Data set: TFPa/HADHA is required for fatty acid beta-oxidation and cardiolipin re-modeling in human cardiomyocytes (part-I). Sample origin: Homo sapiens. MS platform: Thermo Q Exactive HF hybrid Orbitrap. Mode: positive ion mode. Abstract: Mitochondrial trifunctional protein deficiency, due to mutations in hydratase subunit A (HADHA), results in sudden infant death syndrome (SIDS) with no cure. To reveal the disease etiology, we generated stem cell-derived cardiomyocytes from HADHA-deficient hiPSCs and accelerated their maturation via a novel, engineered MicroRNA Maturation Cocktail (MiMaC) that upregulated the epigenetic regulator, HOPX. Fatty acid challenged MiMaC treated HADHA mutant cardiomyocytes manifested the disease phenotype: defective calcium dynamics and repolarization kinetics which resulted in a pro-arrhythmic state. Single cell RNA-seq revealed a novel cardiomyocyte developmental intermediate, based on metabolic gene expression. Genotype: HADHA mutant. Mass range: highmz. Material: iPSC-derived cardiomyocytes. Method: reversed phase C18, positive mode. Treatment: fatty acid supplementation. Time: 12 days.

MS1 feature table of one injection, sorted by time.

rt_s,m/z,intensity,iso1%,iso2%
574,1500.4837,1.5e5,-,-
574,1531.4559,7.6e4,-,-
574,1619.9043,6.9e4,135,-
574,1571.8868,6.7e4,-,-
574,1460.0192,6.1e4,-,-
574,1740.4732,6.0e4,95,88
574,1582.9212,5.6e4,129,-
574,1609.3962,5.6e4,-,-
574,1566.9154,5.6e4,-,-
574,1596.9137,5.3e4,151,-
574,1555.4190,4.8e4,-,-
574,1475.0618,6.2e5,-,-
574,1501.0703,1.9e5,-,-
574,1204.3335,1.8e5,80,53
574,1202.3345,1.5e5,-,-
574,1512.9904,1.4e5,-,-
574,1550.9358,1.3e5,-,-
574,1555.1298,1.3e5,-,-
574,1591.4210,1.1e5,-,-
574,1487.9861,1.0e5,-,-
574,1803.4466,9.2e4,-,-
574,1548.9264,8.4e4,-,-
574,1568.9230,7.6e4,-,-
574,1594.8925,7.5e4,-,-
574,1607.8959,6.3e4,-,-
574,1621.4022,6.1e4,84,-
574,1526.4350,6.0e4,-,-
574,1529.9316,5.1e4,-,-
574,1570.4227,4.8e4,-,-
574,1544.1216,4.5e4,-,-
575,1523.4812,2.0e5,-,-
575,1541.9575,5.4e4,-,-
575,1207.3284,5.3e4,-,-
575,1602.4202,4.8e4,-,-
576,1533.9683,2.8e5,-,-
576,1534.4702,1.7e5,-,-
576,1203.3343,1.7e5,-,-
576,1592.9176,9.8e4,-,-
576,1563.4456,9.8e4,97,-
576,1530.4553,8.8e4,-,-
